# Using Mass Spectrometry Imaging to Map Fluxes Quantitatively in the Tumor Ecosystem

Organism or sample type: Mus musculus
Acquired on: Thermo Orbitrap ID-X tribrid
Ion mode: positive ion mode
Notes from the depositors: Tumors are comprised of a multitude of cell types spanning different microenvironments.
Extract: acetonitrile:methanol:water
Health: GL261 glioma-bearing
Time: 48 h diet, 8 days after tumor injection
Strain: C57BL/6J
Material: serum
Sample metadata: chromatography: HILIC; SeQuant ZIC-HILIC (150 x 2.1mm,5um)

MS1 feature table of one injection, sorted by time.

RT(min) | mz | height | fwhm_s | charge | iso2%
4.26 | 93.070 | 1.3e4 | 31 | - | -
4.26 | 139.123 | 1.1e4 | 29 | - | -
4.29 | 137.035 | 2.8e4 | 10 | - | -
4.29 | 141.091 | 2.2e4 | 27 | - | -
4.29 | 214.144 | 1.9e4 | 50 | - | -
4.29 | 123.117 | 1.8e4 | 46 | - | -
4.29 | 146.027 | 1.6e4 | 31 | - | -
4.29 | 408.223 | 9.5e3 | 17 | - | -
4.32 | 400.183 | 1.4e5 | 16 | 1 | -
4.32 | 230.248 | 6.9e4 | 27 | - | -
4.32 | 307.044 | 6.1e4 | 18 | 1 | -
4.32 | 294.080 | 5.2e4 | 20 | - | -
4.32 | 174.112 | 4.7e4 | 21 | - | -
4.32 | 129.066 | 4.5e4 | 19 | - | -
4.32 | 477.173 | 3.9e4 | 10 | - | -
4.32 | 295.083 | 3.4e4 | 22 | - | -
4.32 | 218.139 | 2.9e4 | 17 | - | -
4.32 | 405.200 | 2.9e4 | 22 | - | -
4.32 | 201.102 | 2.8e4 | 29 | - | -
4.32 | 151.096 | 2.6e4 | 46 | - | -
4.32 | 145.097 | 2.2e4 | 23 | - | -
4.32 | 454.265 | 1.9e4 | 21 | - | -
4.32 | 186.149 | 1.5e4 | 23 | - | -
4.32 | 92.016 | 1.5e4 | 33 | - | -
4.32 | 362.217 | 1.4e4 | 16 | - | -
4.32 | 135.080 | 1.4e4 | 23 | - | -
4.32 | 147.076 | 1.3e4 | 12 | - | -
4.32 | 256.263 | 1.3e4 | 23 | - | -
4.32 | 252.144 | 1.3e4 | 23 | - | -
4.32 | 163.133 | 1.2e4 | 15 | - | -
4.32 | 228.232 | 1.1e4 | 25 | - | -
4.32 | 75.055 | 1.1e4 | 21 | - | -
4.36 | 192.065 | 9.4e4 | 15 | - | -
4.36 | 210.079 | 4.8e4 | 15 | - | -
4.36 | 84.081 | 4.6e4 | 21 | - | -
4.36 | 392.228 | 2.1e4 | 21 | - | -
4.36 | 86.099 | 2.0e4 | 12 | - | -
4.36 | 174.055 | 1.8e4 | 10 | - | -
4.36 | 133.101 | 1.2e4 | 27 | - | -
4.36 | 138.066 | 1.1e4 | 23 | - | -
4.36 | 432.238 | 9.6e3 | 12 | - | -
4.36 | 336.202 | 9.2e3 | 23 | - | -
4.39 | 94.065 | 9.1e4 | 12 | - | -
4.39 | 146.060 | 6.2e4 | 15 | - | -
4.39 | 133.099 | 4.5e4 | 12 | - | -
4.39 | 136.076 | 4.3e4 | 17 | - | -
4.39 | 372.036 | 3.6e4 | 12 | - | -
4.39 | 157.097 | 3.1e4 | 15 | - | -
4.39 | 603.497 | 2.4e4 | 25 | 2 | -
4.39 | 120.044 | 1.7e4 | 12 | - | -
4.39 | 438.270 | 1.7e4 | 17 | - | -
4.39 | 794.548 | 1.6e4 | 16 | - | -
4.39 | 226.180 | 1.6e4 | 40 | - | -
4.39 | 150.054 | 1.5e4 | 19 | - | -
4.39 | 123.093 | 1.5e4 | 13 | - | -
4.39 | 170.154 | 1.4e4 | 44 | - | -
4.39 | 531.408 | 1.4e4 | 23 | - | -
4.39 | 420.259 | 1.3e4 | 21 | - | -
4.39 | 663.454 | 1.3e4 | 31 | - | -
4.39 | 380.228 | 1.2e4 | 19 | - | -
4.39 | 450.270 | 1.2e4 | 16 | - | -
4.39 | 378.212 | 1.2e4 | 15 | - | -
4.39 | 98.060 | 1.2e4 | 27 | - | -
4.39 | 99.080 | 1.1e4 | 40 | - | -
4.39 | 212.128 | 1.1e4 | 36 | - | -
4.39 | 67.054 | 1.0e4 | 8 | - | -
4.39 | 163.075 | 1.0e4 | 31 | - | -
4.39 | 135.117 | 9.4e3 | 23 | - | -
4.39 | 158.118 | 9.2e3 | 15 | - | -
4.43 | 132.105 | 1.4e5 | 17 | - | -
4.43 | 263.196 | 1.1e5 | 13 | - | -
4.43 | 128.071 | 7.0e4 | 40 | - | -
4.43 | 157.061 | 6.1e4 | 23 | - | -
4.43 | 115.075 | 3.1e4 | 33 | - | -
4.43 | 680.480 | 2.9e4 | 37 | - | -
4.43 | 121.040 | 2.7e4 | 27 | - | -
4.43 | 318.191 | 2.4e4 | 25 | - | -
4.43 | 478.122 | 2.4e4 | 10 | - | -
4.43 | 146.081 | 2.3e4 | 34 | - | -
4.43 | 787.604 | 2.2e4 | 19 | - | -
4.43 | 759.573 | 2.0e4 | 37 | - | -
4.43 | 788.608 | 2.0e4 | 33 | - | -
4.43 | 126.066 | 2.0e4 | 36 | - | -
4.43 | 285.179 | 1.8e4 | 8 | - | -
4.43 | 370.234 | 1.7e4 | 16 | - | -
4.43 | 200.165 | 1.5e4 | 34 | - | -
4.43 | 144.066 | 1.5e4 | 23 | - | -
4.43 | 168.066 | 1.4e4 | 50 | - | -
4.43 | 114.055 | 1.4e4 | 31 | - | -
4.43 | 213.148 | 1.1e4 | 42 | - | -
4.43 | 343.190 | 1.1e4 | 10 | - | -
4.43 | 163.087 | 1.0e4 | 8 | - | -
4.43 | 782.569 | 1.0e4 | 19 | - | -
4.43 | 209.117 | 9.1e3 | 17 | - | -
4.43 | 180.053 | 9.1e3 | 11 | - | -
4.46 | 111.055 | 1.1e5 | 33 | - | -
4.46 | 234.077 | 6.9e4 | 29 | - | -
4.46 | 369.009 | 3.9e4 | 13 | - | -
4.46 | 154.084 | 3.4e4 | 13 | - | -
4.46 | 93.045 | 2.5e4 | 60 | - | -
4.46 | 276.196 | 2.0e4 | 50 | - | -
4.46 | 187.058 | 1.7e4 | 8 | - | -
4.46 | 70.065 | 9.8e3 | 23 | - | -
4.46 | 221.092 | 8.9e3 | 13 | - | -
4.50 | 182.102 | 1.1e5 | 11 | - | -
4.50 | 296.170 | 6.8e4 | 10 | - | -
4.50 | 127.073 | 6.2e4 | 44 | - | -
4.50 | 130.061 | 2.3e4 | 11 | - | -
4.50 | 338.342 | 2.1e4 | 48 | - | -
4.50 | 284.331 | 1.3e4 | 31 | - | -
4.50 | 154.061 | 1.2e4 | 25 | - | -
4.50 | 204.087 | 1.2e4 | 19 | - | -
4.50 | 337.051 | 9.1e3 | 8 | - | -
4.50 | 184.133 | 9.1e3 | 11 | - | -
4.50 | 127.087 | 8.9e3 | 15 | - | -
4.53 | 214.253 | 7.0e4 | 25 | - | -
4.53 | 282.279 | 4.0e4 | 52 | - | -
4.53 | 162.112 | 2.4e4 | 17 | - | -
4.53 | 210.107 | 1.6e4 | 19 | - | -
4.53 | 182.118 | 1.2e4 | 27 | - | -
4.53 | 182.154 | 1.2e4 | 25 | - | -
4.53 | 125.090 | 1.1e4 | 44 | - | -
4.53 | 97.040 | 1.1e4 | 25 | - | -
4.53 | 718.023 | 1.0e4 | 8 | - | -
4.53 | 223.152 | 9.4e3 | 17 | - | -
4.57 | 177.069 | 3.8e4 | 15 | - | -
4.57 | 181.122 | 1.5e4 | 48 | - | -
4.57 | 197.058 | 1.5e4 | 13 | - | -
4.57 | 139.087 | 1.2e4 | 15 | - | -
4.57 | 126.091 | 8.9e3 | 23 | - | -
4.57 | 157.134 | 8.3e3 | 19 | - | -
4.57 | 115.087 | 8.3e3 | 13 | - | -
4.60 | 211.980 | 7.8e4 | 15 | - | -
4.60 | 253.007 | 7.4e4 | 13 | - | -
4.60 | 255.005 | 3.2e4 | 13 | - | -
4.60 | 213.978 | 3.1e4 | 13 | - | -
4.60 | 121.966 | 2.9e4 | 21 | - | -
4.60 | 194.022 | 2.3e4 | 8 | - | -
4.60 | 610.184 | 1.1e4 | 27 | - | -
4.60 | 142.086 | 1.1e4 | 46 | - | -
4.60 | 361.146 | 9.9e3 | 8 | - | -
4.64 | 164.092 | 1.6e5 | 27 | 1 | -
4.64 | 87.026 | 1.4e5 | 13 | - | -
4.64 | 150.055 | 8.8e4 | 11 | - | -
4.64 | 299.109 | 8.3e4 | 8 | - | -
4.64 | 190.107 | 8.0e4 | 40 | - | -
4.64 | 172.040 | 6.1e4 | 11 | - | -
4.64 | 228.036 | 5.7e4 | 11 | - | -
4.64 | 98.984 | 4.4e4 | 23 | - | -
4.64 | 134.031 | 2.8e4 | 11 | - | -
4.64 | 155.010 | 2.6e4 | 19 | - | -
4.64 | 107.063 | 2.1e4 | 11 | - | -
4.64 | 85.011 | 2.0e4 | 8 | - | -
4.64 | 74.060 | 1.7e4 | 33 | - | -
4.64 | 178.086 | 1.5e4 | 11 | - | -
4.64 | 123.964 | 1.4e4 | 21 | - | -
4.64 | 153.066 | 1.2e4 | 15 | - | -
4.64 | 179.045 | 8.3e3 | 11 | - | -
4.67 | 154.072 | 1.5e5 | 13 | - | -
4.67 | 151.058 | 8.8e4 | 13 | - | -
4.67 | 263.151 | 8.1e4 | 13 | - | -
4.67 | 266.075 | 4.2e4 | 13 | - | -
4.67 | 153.068 | 3.3e4 | 13 | - | -
4.67 | 100.022 | 2.4e4 | 11 | - | -
4.67 | 105.000 | 1.3e4 | 11 | - | -
4.71 | 261.144 | 1.5e5 | 11 | - | -
4.71 | 188.128 | 1.1e5 | 13 | - | -
4.71 | 150.062 | 8.8e4 | 13 | - | -
4.71 | 262.148 | 8.4e4 | 11 | - | -
4.71 | 354.148 | 7.4e4 | 11 | - | -
4.71 | 487.178 | 6.6e4 | 8 | - | -
4.71 | 264.154 | 6.5e4 | 13 | - | -
4.71 | 116.064 | 6.4e4 | 13 | - | -
4.71 | 249.109 | 4.0e4 | 13 | - | -
4.71 | 250.113 | 3.9e4 | 13 | - | -
4.71 | 251.116 | 3.3e4 | 11 | - | -
4.71 | 158.045 | 2.9e4 | 13 | - | -
4.71 | 151.055 | 2.9e4 | 13 | - | -
4.71 | 175.071 | 2.8e4 | 8 | - | -
4.71 | 248.106 | 2.7e4 | 11 | - | -
4.71 | 247.103 | 2.4e4 | 11 | - | -
4.71 | 150.052 | 2.2e4 | 8 | - | -
4.71 | 105.037 | 2.2e4 | 11 | - | -
4.71 | 150.065 | 1.7e4 | 13 | - | -
4.71 | 212.101 | 1.6e4 | 17 | - | -
4.71 | 95.024 | 1.5e4 | 19 | - | -
4.74 | 295.129 | 9.0e4 | 11 | - | -
4.74 | 297.135 | 6.4e4 | 11 | - | -
4.74 | 296.132 | 5.9e4 | 11 | - | -
4.74 | 252.120 | 1.8e4 | 8 | - | -
4.74 | 304.175 | 1.6e4 | 25 | - | -
4.74 | 171.102 | 1.5e4 | 46 | - | -
4.74 | 144.138 | 1.5e4 | 21 | - | -
4.74 | 400.305 | 1.2e4 | 15 | - | -
4.74 | 84.044 | 1.1e4 | 23 | - | -
4.78 | 105.090 | 1.3e5 | 34 | - | -
4.78 | 204.134 | 1.1e5 | 13 | 1 | -
4.78 | 90.061 | 7.3e4 | 32 | - | -
4.78 | 188.078 | 6.6e4 | 15 | - | -
4.78 | 126.037 | 4.7e4 | 29 | - | -
